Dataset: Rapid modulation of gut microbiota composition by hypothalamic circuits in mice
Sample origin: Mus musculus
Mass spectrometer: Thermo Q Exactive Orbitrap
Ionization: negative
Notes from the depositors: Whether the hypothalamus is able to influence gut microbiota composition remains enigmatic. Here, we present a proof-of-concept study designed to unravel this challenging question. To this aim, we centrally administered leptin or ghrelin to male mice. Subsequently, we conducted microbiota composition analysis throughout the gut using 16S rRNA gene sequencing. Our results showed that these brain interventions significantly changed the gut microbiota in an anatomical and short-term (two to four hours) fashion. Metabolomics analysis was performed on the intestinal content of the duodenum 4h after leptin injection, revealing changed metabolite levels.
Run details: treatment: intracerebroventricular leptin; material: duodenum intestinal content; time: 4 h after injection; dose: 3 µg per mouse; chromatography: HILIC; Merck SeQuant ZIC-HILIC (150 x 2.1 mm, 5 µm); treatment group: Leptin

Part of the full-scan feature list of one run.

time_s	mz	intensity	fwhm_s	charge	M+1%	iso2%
606	182.981	1.3e5	83	-	-	-
606	270.146	1.0e5	13	-	-	-
606	237.037	9.6e4	9	-	-	-
606	300.157	8.7e4	19	-	-	-
606	471.259	7.8e4	32	-	-	-
606	192.930	6.3e4	45	-	-	-
606	303.176	6.1e4	51	-	-	-
606	114.021	6.1e4	54	-	-	-
609	378.163	5.1e5	9	-	-	-
609	351.144	5.0e5	13	1	26	-
609	133.011	4.3e5	45	-	-	-
609	68.996	4.2e5	47	-	-	-
609	273.020	2.5e5	45	-	-	-
609	317.010	2.3e5	13	-	-	-
609	400.221	2.1e5	16	-	-	-
609	390.870	1.9e5	48	-	-	-
609	415.220	1.3e5	16	-	-	-
609	360.178	1.1e5	22	-	-	-
609	131.092	9.0e4	80	-	-	-
609	132.974	8.4e4	100	-	-	-
609	467.302	6.8e4	80	-	-	-
609	132.956	6.0e4	38	-	-	-
609	431.216	4.2e4	22	-	-	-
609	159.880	3.9e4	16	-	-	-
609	143.953	3.9e4	35	-	-	-
612	487.252	5.7e5	9	-	-	-
612	114.057	4.8e5	32	-	-	-
612	71.014	4.1e5	41	-	-	-
612	91.028	3.5e5	54	-	-	-
612	221.903	2.4e5	32	-	-	-
612	203.937	2.1e5	73	-	-	-
612	354.144	1.4e5	9	-	-	-
612	188.943	1.4e5	41	-	-	-
612	472.241	1.2e5	25	-	-	-
612	296.982	1.2e5	19	-	-	-
612	422.190	8.4e4	19	-	-	-
612	442.232	7.7e4	25	-	-	-
612	88.005	7.7e4	57	-	-	-
612	142.945	7.4e4	35	-	-	-
612	159.079	7.2e4	19	-	-	-
612	133.024	6.9e4	16	-	-	-
612	439.197	6.1e4	22	-	-	-
612	177.035	5.5e4	25	-	-	-
612	187.936	5.4e4	38	-	-	-
612	435.189	4.9e4	25	-	-	-
612	255.010	4.9e4	44	-	-	-
615	287.052	7.5e5	13	-	-	-
615	229.938	7.0e5	41	-	-	-
615	244.130	4.7e5	13	-	-	-
615	405.145	4.2e5	13	-	-	-
615	249.942	3.5e5	54	-	-	-
615	345.178	2.2e5	16	-	-	-
615	186.935	2.2e5	61	-	-	-
615	184.994	1.9e5	22	-	-	-
615	90.982	1.6e5	22	-	-	-
615	273.942	8.3e4	32	-	-	-
615	185.948	7.3e4	67	-	-	-
615	249.922	6.3e4	28	-	-	-
615	136.035	6.2e4	47	-	-	-
615	408.881	5.4e4	45	-	-	-
615	255.019	5.1e4	19	-	-	-
615	92.035	4.9e4	44	-	-	-
618	337.044	4.3e5	13	-	-	-
618	157.932	1.3e5	38	-	-	-
618	175.943	9.1e4	32	-	-	-
618	231.943	8.3e4	25	-	-	-
618	73.971	3.6e4	73	-	-	-
622	185.023	7.2e5	13	-	-	-
622	236.972	4.5e5	16	-	-	-
622	375.189	4.3e5	13	-	-	-
622	332.125	3.6e5	16	-	-	-
622	98.950	3.2e5	25	-	-	-
622	233.930	3.2e5	64	-	-	-
622	208.935	3.0e5	25	-	-	-
622	267.953	2.9e5	41	1	15	-
622	235.954	2.3e5	22	-	-	-
622	112.989	1.8e5	16	-	-	-
622	335.136	1.7e5	13	-	-	-
622	137.106	1.2e5	32	-	-	-
622	100.947	1.1e5	22	-	-	-
622	158.083	1.0e5	115	-	-	-
622	245.947	9.7e4	67	-	-	-
622	411.166	9.5e4	16	-	-	-
622	190.055	9.4e4	51	-	-	-
622	425.181	7.1e4	38	-	-	-
622	141.987	6.9e4	67	-	-	-
622	192.015	6.5e4	19	-	-	-
622	80.917	5.3e4	29	-	-	-
622	176.094	4.7e4	51	-	-	-
622	149.999	4.6e4	38	-	-	-
622	141.032	3.4e4	16	-	-	-
622	118.017	3.3e4	19	-	-	-
622	451.270	2.7e4	32	-	-	-
625	444.210	6.2e5	13	-	-	-
625	248.922	4.8e5	32	-	-	-
625	120.014	4.7e5	32	-	-	-
625	112.042	4.4e5	25	-	-	-
625	318.167	3.0e5	22	-	-	-
625	219.015	2.9e5	51	-	-	-
625	236.005	2.2e5	16	-	-	-
625	146.047	2.1e5	80	-	-	-
625	154.016	1.6e5	60	-	-	-
625	124.956	1.3e5	25	-	-	-
625	146.967	1.3e5	35	-	-	-
625	329.183	1.3e5	16	-	-	-
625	253.014	1.3e5	25	-	-	-
625	125.001	1.0e5	67	-	-	-
625	96.961	1.0e5	35	-	-	-
625	197.068	1.0e5	47	-	-	-
625	392.179	9.7e4	13	-	-	-
625	371.194	9.3e4	32	-	-	-
625	172.026	7.2e4	25	-	-	-
625	178.052	7.2e4	38	-	-	-
625	317.155	6.3e4	16	-	-	-
625	180.974	4.8e4	19	-	-	-
625	107.995	4.7e4	64	-	-	-
625	127.005	4.1e4	35	-	-	-
625	272.992	4.0e4	19	-	-	-
625	159.973	3.8e4	19	-	-	-
625	69.009	3.6e4	35	-	-	-
628	209.067	6.2e5	73	-	-	-
628	154.059	2.3e5	79	-	-	-
628	116.930	1.5e5	19	-	-	-
628	614.318	1.5e5	19	-	-	-
628	320.129	1.4e5	10	-	-	-
628	151.062	9.9e4	35	-	-	-
628	381.163	8.6e4	13	-	-	-
628	222.027	7.9e4	57	-	-	-
628	302.136	6.5e4	22	-	-	-
628	173.058	6.5e4	41	-	-	-
628	192.068	6.1e4	44	-	-	-
628	218.104	5.5e4	32	-	-	-
628	391.871	4.0e4	41	-	-	-
628	176.040	4.0e4	41	-	-	-
628	213.125	3.9e4	48	-	-	-
628	401.291	3.7e4	35	-	-	-
628	179.036	3.3e4	44	-	-	-
628	78.919	3.0e4	22	-	-	-
628	255.233	2.8e4	19	-	-	-
628	62.985	2.8e4	19	-	-	-
631	146.083	5.0e5	19	-	-	-
631	205.066	3.2e5	13	-	-	-
631	144.925	2.4e5	22	-	-	-
631	90.998	1.8e5	32	-	-	-
631	428.216	1.4e5	13	-	-	-
631	351.153	1.3e5	22	-	-	-
631	373.173	9.6e4	22	-	-	-
631	337.137	9.4e4	13	-	-	-
631	100.935	8.9e4	32	-	-	-
631	217.066	8.7e4	9	-	-	-
631	177.041	7.4e4	38	-	-	-
631	122.026	7.4e4	134	-	-	-
631	289.068	4.9e4	45	-	-	-
631	156.068	4.8e4	60	-	-	-
631	183.005	4.6e4	60	-	-	-
631	313.099	4.4e4	25	-	-	-
634	274.141	3.9e5	19	-	-	-
634	196.075	1.3e5	16	-	-	-
634	387.189	6.5e4	16	-	-	-
634	350.138	5.4e4	25	-	-	-
634	158.058	3.6e4	16	-	-	-
634	162.057	3.4e4	13	-	-	-
634	223.047	2.7e4	25	-	-	-
637	244.130	7.0e5	13	-	-	-
637	277.086	3.7e5	9	-	-	-
637	258.146	3.6e5	13	-	-	-
637	364.148	3.0e5	9	-	-	-
637	337.128	2.5e5	9	-	-	-
637	182.983	1.2e5	25	-	-	-
637	605.294	9.8e4	13	-	-	-
637	187.073	4.6e4	63	-	-	-
637	181.038	3.5e4	22	-	-	-
637	403.183	3.3e4	28	-	-	-
640	174.909	5.9e5	9	-	-	-
640	151.027	4.5e5	60	-	-	-
640	203.104	4.3e5	9	-	-	-
640	91.027	3.1e5	25	-	-	-
640	452.302	1.7e5	157	-	-	-
640	187.099	9.8e4	79	-	-	-
640	290.065	8.2e4	13	-	-	-
640	91.022	7.1e4	89	-	-	-
640	137.026	6.5e4	83	-	-	-
640	138.032	5.6e4	41	-	-	-
640	157.038	5.2e4	41	-	-	-
640	121.006	5.0e4	16	-	-	-
640	295.228	3.1e4	25	-	-	-
647	90.981	3.7e5	54	-	-	-
647	170.998	1.4e5	10	-	-	-
647	185.094	1.4e5	22	-	-	-
647	145.951	1.3e5	16	-	-	-
647	132.963	5.9e4	13	-	-	-
647	418.173	5.6e4	10	-	-	-
650	382.842	6.0e5	13	-	-	-
650	118.932	3.5e5	19	-	-	-
650	201.125	1.9e5	79	-	-	-
650	550.763	1.9e5	13	-	-	-
650	172.987	1.2e5	16	-	-	-
650	120.929	1.1e5	16	-	-	-
650	196.948	9.3e4	29	-	-	-
650	364.870	7.0e4	13	-	-	-
650	120.071	6.7e4	47	-	-	-
650	227.141	4.2e4	22	-	-	-
653	128.966	4.8e5	16	-	-	-
653	129.000	1.5e5	13	-	-	-
653	304.236	4.4e4	111	-	-	-
653	180.017	3.8e4	19	-	-	-
656	91.028	4.3e5	95	-	-	-
656	117.057	5.7e4	45	-	-	-
656	224.078	5.3e4	19	-	-	-
660	79.957	7.8e5	13	-	-	-
660	125.006	6.3e5	10	-	-	-
660	191.996	4.8e5	13	-	-	-
660	131.072	7.5e4	54	-	-	-
660	174.100	6.1e4	63	-	-	-
663	196.074	3.7e5	13	-	-	-
666	387.115	5.2e5	13	-	-	-
666	218.964	4.0e5	16	-	-	-
666	172.959	2.9e5	13	-	-	-
666	82.955	2.5e5	16	-	-	-
666	244.130	1.4e5	16	-	-	-
666	182.998	1.3e5	128	-	-	-
666	83.026	1.3e5	19	-	-	-
666	286.141	8.3e4	22	-	-	-
666	402.200	6.3e4	19	-	-	-
666	434.170	4.6e4	22	-	-	-
666	125.001	4.5e4	32	-	-	-
666	295.228	3.8e4	28	-	-	-
666	269.088	3.3e4	22	-	-	-
669	173.010	7.8e5	13	-	-	-
669	140.987	6.5e5	16	-	-	-
669	274.141	6.5e5	13	-	-	-
669	105.021	6.0e5	38	-	-	-
669	128.934	6.0e5	16	-	-	-
669	500.247	5.8e5	13	-	-	-
669	155.000	4.9e5	13	-	-	-
669	320.092	4.8e5	13	-	-	-
669	163.026	4.6e5	250	-	-	-
669	190.019	4.6e5	13	-	-	-
669	122.059	3.6e5	9	-	-	-
669	207.052	3.3e5	400	-	-	-
669	414.199	3.2e5	13	-	-	-
669	232.931	3.1e5	13	-	-	-
669	187.943	3.0e5	13	-	-	-
669	386.205	2.7e5	16	-	-	-
669	302.047	2.5e5	13	-	-	-
669	165.042	2.4e5	16	-	-	-
669	119.049	2.4e5	9	-	-	-
669	71.014	2.2e5	22	-	-	-
669	112.042	2.1e5	16	-	-	-
669	171.079	2.1e5	13	-	-	-
669	203.937	2.0e5	16	-	-	-
669	260.125	2.0e5	13	-	-	-
669	315.168	2.0e5	16	-	-	-
669	77.029	2.0e5	9	-	-	-
669	164.057	1.8e5	9	-	-	-
669	372.189	1.7e5	16	-	-	-
669	189.089	1.6e5	16	-	-	-
669	229.937	1.6e5	9	-	-	-
669	686.144	1.5e5	13	-	-	-
669	145.052	1.3e5	25	-	-	-
669	301.152	1.3e5	13	-	-	-
669	169.052	1.3e5	35	-	-	-
669	126.032	1.3e5	41	-	-	-
669	514.284	1.2e5	19	-	-	-
669	72.993	1.0e5	16	-	-	-
669	254.982	9.9e4	22	-	-	-
669	135.972	8.9e4	13	-	-	-
669	168.982	8.6e4	16	-	-	-
669	84.010	8.6e4	16	-	-	-
669	82.947	8.2e4	13	-	-	-
669	103.005	7.9e4	28	-	-	-
669	130.931	7.6e4	16	-	-	-
669	249.942	7.5e4	19	-	-	-
669	233.930	7.3e4	25	-	-	-
669	112.025	6.6e4	25	-	-	-
669	229.156	5.9e4	89	-	-	-
669	75.013	5.8e4	19	-	-	-
669	387.189	5.8e4	29	-	-	-
669	211.109	5.3e4	16	-	-	-
669	88.005	5.3e4	19	-	-	-
669	140.037	5.2e4	121	-	-	-
669	144.993	4.8e4	25	-	-	-
669	245.947	4.6e4	19	-	-	-
672	196.029	7.5e5	13	-	-	-
672	237.088	5.2e5	9	-	-	-
672	68.996	3.4e5	22	-	-	-
672	256.050	2.2e5	9	-	-	-
672	215.140	1.3e5	13	-	-	-
672	239.078	1.1e5	16	-	-	-
672	233.936	1.1e5	19	-	-	-
672	125.037	8.1e4	67	-	-	-
672	159.067	8.0e4	22	-	-	-
672	124.042	7.3e4	57	-	-	-
672	133.057	6.8e4	16	-	-	-
672	453.305	6.8e4	98	-	-	-
672	143.036	6.2e4	22	-	-	-
672	423.275	5.9e4	63	-	-	-
672	114.021	5.0e4	22	-	-	-
672	126.021	4.9e4	22	-	-	-
672	248.077	4.2e4	16	-	-	-
672	121.006	3.7e4	25	-	-	-
676	91.991	9.7e4	83	-	-	-
676	325.239	5.0e4	111	-	-	-
676	190.055	4.4e4	28	-	-	-
676	145.088	3.2e4	22	-	-	-
679	273.020	2.3e5	38	-	-	-
679	346.162	1.5e5	16	-	-	-
679	182.981	9.5e4	29	-	-	-
679	194.083	4.5e4	73	-	-	-
679	139.005	4.2e4	22	-	-	-
682	78.959	5.2e5	13	-	-	-
682	173.094	3.4e5	16	-	-	-
682	242.055	2.3e5	13	-	-	-
682	156.992	2.2e5	13	-	-	-
682	230.115	1.2e5	19	-	-	-
682	460.205	1.0e5	19	-	-	-
682	96.010	6.3e4	35	-	-	-
682	267.953	4.8e4	25	-	-	-
685	221.061	8.0e5	9	-	-	-
685	176.001	6.3e5	16	-	-	-
685	146.967	5.3e5	22	-	-	-
685	187.110	4.5e5	16	-	-	-
685	361.173	3.2e5	9	-	-	-
685	86.000	3.1e5	35	-	-	-
685	178.974	2.5e5	16	-	-	-
685	66.010	1.3e5	38	-	-	-
685	144.068	1.1e5	48	-	-	-
685	146.940	6.7e4	32	-	-	-
685	318.131	5.0e4	16	-	-	-
685	165.031	3.6e4	25	-	-	-
688	245.984	6.8e5	16	-	-	-
688	389.168	2.7e5	10	-	-	-
688	132.869	2.3e5	13	-	-	-
688	71.014	2.3e5	16	-	-	-
688	63.962	1.7e5	13	-	-	-
688	303.233	1.5e5	696	-	-	-
688	134.866	1.1e5	19	-	-	-
688	308.099	1.1e5	13	-	-	-
688	317.010	8.8e4	22	-	-	-
688	144.047	5.0e4	257	-	-	-
688	194.104	4.7e4	32	-	-	-
691	337.078	6.8e5	10	-	-	-
691	193.036	6.7e5	13	-	-	-
691	195.052	4.6e5	22	-	-	-
691	102.021	2.5e5	13	-	-	-
691	301.152	1.5e5	10	-	-	-
691	171.079	1.4e5	19	-	-	-
691	174.042	8.0e4	32	-	-	-
691	118.006	4.1e4	32	-	-	-
695	168.029	3.7e5	10	-	-	-
695	113.990	2.1e5	38	-	-	-
695	142.052	1.3e5	61	-	-	-
695	137.037	7.9e4	86	-	-	-
698	304.003	6.1e5	16	-	-	-
698	113.000	9.7e4	163	-	-	-
698	91.020	5.3e4	61	-	-	-
701	792.863	6.5e5	10	-	-	-
701	622.893	4.5e5	10	-	-	-
701	102.958	3.6e5	19	-	-	-
701	91.028	3.0e5	13	-	-	-
701	127.003	2.7e5	22	-	-	-
701	398.951	2.1e5	10	-	-	-
701	262.976	1.7e5	13	-	-	-
701	62.241	1.3e5	13	-	-	-
701	84.991	1.3e5	29	-	-	-
701	170.945	7.0e4	16	-	-	-
704	113.019	2.7e5	16	-	-	-
704	112.997	1.1e5	13	-	-	-
704	238.932	9.7e4	19	-	-	-
704	374.907	6.2e4	13	-	-	-
704	222.984	5.5e4	19	-	-	-
711	127.053	3.6e5	10	-	-	-
711	391.016	2.8e5	13	-	-	-
714	261.022	8.4e4	26	-	-	-
717	135.033	5.3e5	48	-	-	-
717	201.002	6.6e4	32	-	-	-
717	181.073	2.7e4	32	-	-	-
720	74.025	5.7e5	16	-	-	-
720	216.024	3.4e5	10	-	-	-
720	68.995	2.5e5	13	-	-	-
720	267.021	2.2e5	10	-	-	-
720	240.011	2.0e5	13	-	-	-
720	379.130	1.8e5	10	-	-	-
720	164.040	1.6e5	13	-	-	-
720	307.998	1.0e5	16	-	-	-
723	113.037	7.9e5	10	-	-	-
723	217.083	4.7e5	10	-	-	-
723	193.036	3.8e5	22	-	-	-
723	201.089	3.8e5	10	-	-	-
723	238.994	3.7e5	13	-	-	-
723	114.021	3.0e5	13	-	-	-
723	71.014	2.1e5	87	-	-	-
723	345.178	7.4e4	13	-	-	-
723	72.009	6.4e4	19	-	-	-
723	274.104	5.9e4	19	-	-	-
723	229.083	5.1e4	13	-	-	-
723	156.006	2.6e4	45	-	-	-
727	200.019	4.4e5	13	-	-	-
727	217.008	3.1e5	13	-	-	-
727	149.047	2.8e5	13	-	-	-
